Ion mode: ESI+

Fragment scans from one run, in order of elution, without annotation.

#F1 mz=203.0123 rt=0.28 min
84.959 100
118.939 54
106.942 51
200.906 31
177.988 29
100.969 28
114.966 28
135.961 26
149.028 26
165.033 26

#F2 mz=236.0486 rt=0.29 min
125.005 100
176.985 95
175.017 46
152.994 44
100.969 28
148.994 28
179.000 21
106.991 18
108.973 18
176.019 18

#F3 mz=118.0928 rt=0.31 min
87.003 100
114.042 71
105.036 68
88.069 37
115.936 37

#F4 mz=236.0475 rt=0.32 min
176.986 100
125.004 85
175.017 69
193.034 50
136.949 42
152.996 34
178.999 29
90.950 27
152.975 22
213.896 21

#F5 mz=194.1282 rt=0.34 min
107.049 100
135.045 77
136.048 35
138.070 34
84.935 19
125.003 19
190.983 18
119.086 17
93.906 13
117.957 13

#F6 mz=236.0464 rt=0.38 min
176.986 100
125.003 80
106.993 37
193.030 35
193.042 31
148.023 23
139.010 21
216.092 19
114.992 18
172.947 17

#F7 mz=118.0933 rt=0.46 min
104.017 100
105.041 87
83.932 73
74.054 49
80.936 16

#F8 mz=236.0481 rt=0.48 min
176.986 100
125.003 78
193.030 78
175.018 47
158.974 28
106.993 26
168.008 20
145.968 17
152.992 17
88.953 15

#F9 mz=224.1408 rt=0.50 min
165.056 100
91.055 58
121.063 41
93.071 35
165.074 22
103.056 17
92.058 16
116.068 13
138.956 12
79.061 12

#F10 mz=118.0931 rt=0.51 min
107.019 100
101.057 89
115.916 46

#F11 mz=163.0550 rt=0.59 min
135.048 100
84.082 91
145.034 48
137.032 33
145.102 30
135.073 29
116.950 26
121.965 26
133.024 26
77.038 24

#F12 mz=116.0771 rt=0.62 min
97.076 100
98.060 44
114.043 35
98.096 25

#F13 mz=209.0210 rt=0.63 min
122.924 100
124.922 91
163.073 26
138.985 21
123.966 19
149.957 19
165.033 19
209.024 17
112.114 15
123.983 14

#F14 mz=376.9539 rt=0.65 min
209.009 100
122.925 33
206.886 24
208.885 9
211.007 9
209.033 8
124.923 7
210.014 5
290.849 5
208.972 4

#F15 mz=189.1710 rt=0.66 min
84.081 100
130.086 53
144.139 10
85.086 9
85.063 5
131.090 4
86.097 2
128.070 2
100.076 1
82.068 1

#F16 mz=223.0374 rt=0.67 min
88.022 100
134.027 94
134.041 14
206.096 7
89.023 5
136.024 4
165.054 4
91.054 3
90.017 3
121.066 3

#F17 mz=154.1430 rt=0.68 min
95.060 100
110.071 33
137.096 26
83.061 22
122.071 16
152.120 11
136.085 10
96.065 9
82.053 8
93.044 8

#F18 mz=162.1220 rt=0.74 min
103.039 100
102.091 51
85.029 29
104.042 7
103.095 5
113.072 2
121.052 2
86.031 2
135.061 1
84.042 1

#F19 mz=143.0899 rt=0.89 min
97.076 100
98.080 9
101.069 6
84.080 4
85.028 4
141.070 2
97.098 2
123.058 2
86.059 2
99.040 1

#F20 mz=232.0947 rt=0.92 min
186.076 100
172.061 33
187.080 11
127.033 9
140.070 7
126.055 7
168.066 5
142.085 5
144.065 4
96.080 3

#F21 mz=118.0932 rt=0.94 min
80.050 100
88.930 100

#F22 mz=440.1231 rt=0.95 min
306.079 100
177.033 92
274.098 83
145.061 77
177.037 74
323.078 72
324.084 68
131.044 54
199.070 47
130.048 43

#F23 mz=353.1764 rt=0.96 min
317.138 100
269.115 89
174.077 42
236.148 23
208.061 23
335.139 23
191.103 21
317.162 20
238.070 18
256.081 18

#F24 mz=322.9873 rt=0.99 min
112.051 100
203.971 49
177.954 39
231.971 33
151.975 29
224.970 28
177.996 28
205.954 26
232.976 25
223.963 24

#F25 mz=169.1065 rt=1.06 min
167.080 100
117.013 56
125.035 53
167.095 53
110.006 50
111.092 48
95.059 47
91.062 45
124.082 45
159.092 45

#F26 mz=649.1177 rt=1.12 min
325.042 100
97.029 51
213.013 17
325.077 5
326.067 5
327.050 4
116.070 4
325.095 3
325.108 3
326.047 3

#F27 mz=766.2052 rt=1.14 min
442.123 100
118.086 84
325.040 70
97.029 49
649.082 36
443.138 33
443.117 22
441.146 17
441.131 15
326.047 11

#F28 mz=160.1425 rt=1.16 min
101.060 100
84.044 27
158.100 23
102.066 14
158.081 8
116.071 8
83.047 8
148.992 6
86.060 5
118.965 5

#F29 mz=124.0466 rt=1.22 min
78.033 100
80.051 82
96.044 43
80.061 38
84.083 31
81.058 24
80.063 22
108.045 13
90.949 11
89.040 11

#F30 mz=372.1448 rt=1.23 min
328.133 100
310.123 38
112.050 21
118.087 19
182.074 18
194.050 17
269.060 16
181.042 16
328.166 15
195.060 12

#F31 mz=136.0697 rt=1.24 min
119.035 100
119.052 17
94.041 16
134.070 14
92.025 13
120.043 13
109.053 12
95.113 6
123.830 5
123.879 4

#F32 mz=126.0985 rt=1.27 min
124.039 100
84.083 70
96.041 26
85.086 24
80.046 15
121.077 14

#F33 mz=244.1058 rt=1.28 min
112.051 100
199.108 45
181.097 31
95.021 13
113.054 11
130.050 9
181.121 8
125.035 8
147.081 8
179.050 7

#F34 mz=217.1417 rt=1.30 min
158.082 100
158.088 88
176.985 85
116.073 62
175.118 33
148.986 32
194.997 30
157.096 28
159.084 28
148.997 27

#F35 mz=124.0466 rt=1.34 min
80.049 100
78.033 67
96.045 21
81.052 14
122.024 8
79.039 7
95.053 4
106.028 3
111.029 3

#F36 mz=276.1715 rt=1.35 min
129.102 100
258.144 72
195.113 70
100.077 42
176.985 37
112.075 36
147.114 32
84.044 29
240.134 24
130.086 22

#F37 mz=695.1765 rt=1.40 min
348.070 100
136.062 44
349.072 13
137.064 3
350.077 2

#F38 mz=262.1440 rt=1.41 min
136.951 100
130.049 71
244.121 56
148.984 41
176.982 39
182.044 36
216.124 34
155.058 32
225.997 30
177.064 29

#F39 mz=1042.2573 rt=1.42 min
348.070 100
695.136 23
349.073 17
136.062 7
696.130 6
696.124 6
350.073 4
348.129 3
697.139 2
695.200 2

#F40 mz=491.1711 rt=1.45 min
136.062 100
348.069 96
349.073 19
137.063 9
97.028 4
401.988 4
135.989 3
100.033 3
349.118 3
166.990 2

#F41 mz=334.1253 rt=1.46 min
192.085 100
223.067 89
223.077 62
163.063 58
300.122 55
168.924 51
203.027 48
86.060 46
88.024 46
116.071 46

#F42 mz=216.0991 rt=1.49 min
198.077 100
151.084 66
169.100 54
152.072 43
176.985 43
130.048 29
87.040 24
86.063 23
130.999 18
87.048 16

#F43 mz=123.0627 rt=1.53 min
80.050 100
96.044 34
78.034 18
81.052 12
106.029 11
105.042 3
81.040 2
96.065 1
111.031 1
91.053 1

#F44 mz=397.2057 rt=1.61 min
86.060 100
268.139 57
380.156 43
250.127 34
215.103 27
197.093 23
379.172 23
232.116 21
151.086 21
298.125 19

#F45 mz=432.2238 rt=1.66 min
250.117 100
121.076 46
232.110 23
258.104 11
251.127 9
241.086 8
186.101 7
84.045 6
187.084 6
232.128 6

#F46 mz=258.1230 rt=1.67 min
84.044 100
130.050 62
241.082 26
147.076 14
129.064 11
223.068 11
167.080 10
195.078 9
213.094 6
176.982 5

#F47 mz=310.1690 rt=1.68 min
121.076 100
250.119 83
232.109 65
238.118 35
104.050 17
94.065 17
84.044 15
220.108 14
233.110 12
130.052 11

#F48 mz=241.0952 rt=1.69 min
84.044 100
130.050 60
106.065 22
80.047 21
168.104 16
115.090 16
238.998 15
153.028 15
210.136 15
85.042 14

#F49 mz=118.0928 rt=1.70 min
105.030 100
105.039 84
72.940 76
113.965 70
71.918 30

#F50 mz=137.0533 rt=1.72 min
110.036 100
119.034 99
94.041 33
111.037 24
135.045 12
82.040 10
112.056 9
83.024 9
128.062 7
77.015 7

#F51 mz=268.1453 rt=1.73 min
121.076 100
94.065 66
137.045 55
232.107 49
122.060 34
123.068 23
84.044 23
233.093 13
122.079 12
130.050 12

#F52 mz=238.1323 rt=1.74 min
192.064 100
93.055 78
124.034 66
125.003 43
130.029 40
109.076 39
152.062 34
147.089 32
152.998 31
223.067 31

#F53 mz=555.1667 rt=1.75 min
426.080 100
444.091 72
287.052 50
315.049 40
204.018 32
333.064 31
428.037 21
222.029 20
416.021 19
121.078 17

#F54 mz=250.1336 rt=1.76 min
121.076 100
232.108 64
233.092 27
187.087 23
104.048 19
84.045 15
130.049 13
186.104 10
122.078 8
106.066 7

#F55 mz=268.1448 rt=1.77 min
121.076 100
94.065 79
232.108 48
122.060 31
123.068 28
84.044 24
130.050 22
250.118 15
187.086 14
104.050 13

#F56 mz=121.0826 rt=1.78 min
94.067 100
104.052 68
91.053 64
105.044 24
78.034 21
95.070 21
117.076 17
78.048 13
96.047 12
106.019 9

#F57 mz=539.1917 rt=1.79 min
251.121 100
268.130 90
250.118 69
269.136 66
412.094 53
273.067 38
232.104 31
252.118 24
121.075 22
233.109 21

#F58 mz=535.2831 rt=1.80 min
268.128 100
250.118 88
121.076 23
232.108 22
94.065 15
251.122 9
269.133 8
122.060 5
130.051 5
123.067 5

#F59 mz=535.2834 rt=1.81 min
268.130 100
250.119 95
121.076 30
232.107 25
269.133 14
94.065 13
251.120 12
250.144 9
130.049 6
233.110 6

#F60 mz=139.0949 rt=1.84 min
122.059 100
121.074 80
137.044 62
92.053 49
112.045 33
94.075 25
120.083 20
115.054 18
122.144 17
137.075 13

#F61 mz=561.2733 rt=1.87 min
268.129 100
250.119 87
121.076 28
251.121 18
232.107 15
94.066 13
269.131 12
187.088 5
122.060 4
123.064 4

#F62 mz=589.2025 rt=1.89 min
571.154 100
250.119 88
421.106 46
130.050 41
572.177 33
321.038 31
434.076 29
403.095 28
84.045 27
360.101 27

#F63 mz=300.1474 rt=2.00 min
147.064 100
85.029 57
165.077 51
121.048 50
97.029 42
129.053 42
145.051 40
247.081 39
165.068 39
127.040 36

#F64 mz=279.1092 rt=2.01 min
176.984 100
149.025 49
203.002 48
136.951 41
153.956 34
179.000 30
135.942 28
194.997 27
118.943 26
219.049 26

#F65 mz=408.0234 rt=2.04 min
207.964 100
307.983 45
308.988 37
225.977 31
290.981 31
325.991 23
179.973 22
291.981 18
161.960 17
190.965 15

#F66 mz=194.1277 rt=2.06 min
135.043 100
107.052 33
79.054 19
150.037 17
145.030 16
148.955 16
99.101 16
169.044 15
194.131 15
149.021 14

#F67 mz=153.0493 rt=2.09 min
110.035 100
110.047 27
136.013 15
128.048 14
81.007 10
111.039 6
137.016 3
135.027 3
85.037 3
136.028 3

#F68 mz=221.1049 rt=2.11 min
204.063 100
176.071 50
175.092 30
136.953 24
130.064 22
89.037 18
158.060 17
162.053 14
135.042 14
132.048 12

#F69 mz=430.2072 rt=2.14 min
266.115 100
137.070 49
136.062 27
84.047 21
203.085 17
266.141 16
84.045 16
147.089 16
249.087 13
250.115 13

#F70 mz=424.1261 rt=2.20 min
295.059 100
259.038 60
192.032 59
277.048 31
349.067 30
260.022 23
214.016 23
156.011 20
296.064 13
114.001 12

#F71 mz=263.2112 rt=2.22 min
86.096 100
132.102 82
176.982 12
87.100 10
133.102 6
87.110 6
132.126 6
144.008 5
210.092 4
168.034 4

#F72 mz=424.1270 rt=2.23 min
295.059 100
192.032 59
259.038 54
349.069 38
277.048 33
260.022 28
214.016 21
156.011 21
114.001 16
296.061 12

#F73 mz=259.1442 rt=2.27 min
213.123 100
84.081 60
195.112 36
214.127 15
168.102 8
196.115 4
84.043 4
114.055 4
85.083 4
122.096 3

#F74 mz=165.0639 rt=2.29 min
123.044 100
95.049 76
119.048 31
91.055 19
124.044 19
107.059 18
121.069 10
121.078 10
120.054 8
96.053 8

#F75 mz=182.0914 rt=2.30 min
136.076 100
91.054 73
123.044 57
119.049 48
95.049 20
147.043 17
107.049 15
137.079 13
165.056 10
92.057 7

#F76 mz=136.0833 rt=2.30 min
91.054 100
107.049 15
92.058 14
119.049 13
109.064 4
94.048 3
91.078 3
108.057 2
119.073 2
74.016 2

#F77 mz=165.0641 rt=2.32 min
95.049 100
123.044 86
119.048 50
91.054 46
119.061 9
96.053 7
147.046 6
120.055 5
92.057 5
81.032 4

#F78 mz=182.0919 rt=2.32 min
136.076 100
91.054 71
119.049 56
123.044 52
95.049 23
107.049 18
147.045 17
137.079 14
165.055 8
92.058 7

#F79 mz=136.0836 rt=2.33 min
91.054 100
119.048 21
107.048 13
92.057 8
118.064 5
120.052 3
109.078 3
108.052 2
119.070 2
89.038 2

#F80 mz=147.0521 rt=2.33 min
119.047 100
91.055 93
84.042 23
103.051 22
120.054 20
103.059 15
119.069 15
92.062 6
102.947 5
120.083 5

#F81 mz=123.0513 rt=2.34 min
95.048 100
94.042 19
96.053 17
77.040 15
80.048 6
123.054 5
92.049 5
103.055 4
86.896 2
89.956 2

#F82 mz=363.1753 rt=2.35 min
182.081 100
165.055 70
136.076 65
123.044 34
119.049 22
91.054 18
147.044 15
183.085 13
166.057 7
95.049 6

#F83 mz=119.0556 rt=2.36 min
91.054 100
117.059 23
89.038 10
103.055 10
92.066 9
102.045 7
90.953 6
91.121 6
104.851 4
91.949 3

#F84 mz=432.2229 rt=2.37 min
250.120 100
121.076 61
232.109 29
251.122 16
250.145 10
233.096 9
187.087 9
233.105 7
232.125 6
104.049 5

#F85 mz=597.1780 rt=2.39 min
417.074 100
254.012 54
182.081 20
254.001 18
136.076 17
277.021 17
326.077 17
354.046 15
455.396 15
354.063 15

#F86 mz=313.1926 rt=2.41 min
182.081 100
136.075 97
165.052 76
91.055 40
123.047 30
119.051 29
132.101 28
183.083 24
95.049 23
86.097 20

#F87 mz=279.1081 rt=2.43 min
176.984 100
149.023 62
153.956 56
158.973 42
178.999 39
203.000 34
219.058 29
118.943 25
194.993 25
148.993 19

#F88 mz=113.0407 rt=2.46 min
96.008 100
96.025 20
97.009 11
86.060 9
95.023 9
107.046 3
71.982 3

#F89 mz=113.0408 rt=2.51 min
96.007 100
97.012 12
95.023 9
96.986 4
97.124 4

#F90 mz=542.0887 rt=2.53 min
256.984 100
295.979 51
334.012 49
430.038 46
257.996 42
202.980 34
258.985 33
428.031 33
238.985 33
411.021 32

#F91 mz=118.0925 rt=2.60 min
118.094 100
105.038 44
116.048 21

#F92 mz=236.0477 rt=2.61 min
192.064 100
192.061 75
176.978 59
175.018 42
164.075 41
193.030 40
110.070 37
110.059 34
78.996 27
125.033 26

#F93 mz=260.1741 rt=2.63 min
130.049 100
159.971 47
176.983 45
130.072 42
159.998 39
194.993 38
84.043 36
147.079 34
153.955 32
141.960 29

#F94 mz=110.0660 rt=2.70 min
92.047 100
90.948 52
74.940 42
93.041 32

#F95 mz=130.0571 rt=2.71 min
84.045 100
86.099 23
84.084 20
98.061 19
98.090 19
84.107 13
89.076 4

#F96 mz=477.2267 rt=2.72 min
239.103 100
110.060 47
222.075 23
84.044 16
240.105 9
193.098 8
130.050 7
223.078 4
239.146 3
175.086 2

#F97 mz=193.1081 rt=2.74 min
135.043 100
107.047 32
84.042 23
135.061 18
136.044 17
149.962 10
130.050 9
121.080 9
188.924 9
191.051 9

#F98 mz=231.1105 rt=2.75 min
120.066 100
130.051 67
84.049 60
84.042 59
140.069 59
156.063 31
229.150 27
214.138 20
150.973 19
165.104 19

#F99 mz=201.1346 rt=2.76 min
159.967 100
113.963 87
136.956 74
114.984 60
131.973 58
176.982 55
148.976 47
132.995 42
158.995 34
133.049 32

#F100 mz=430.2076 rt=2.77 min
136.063 100
376.151 55
376.158 47
394.162 46
239.100 45
137.074 43
266.108 37
376.145 33
147.092 31
175.083 31
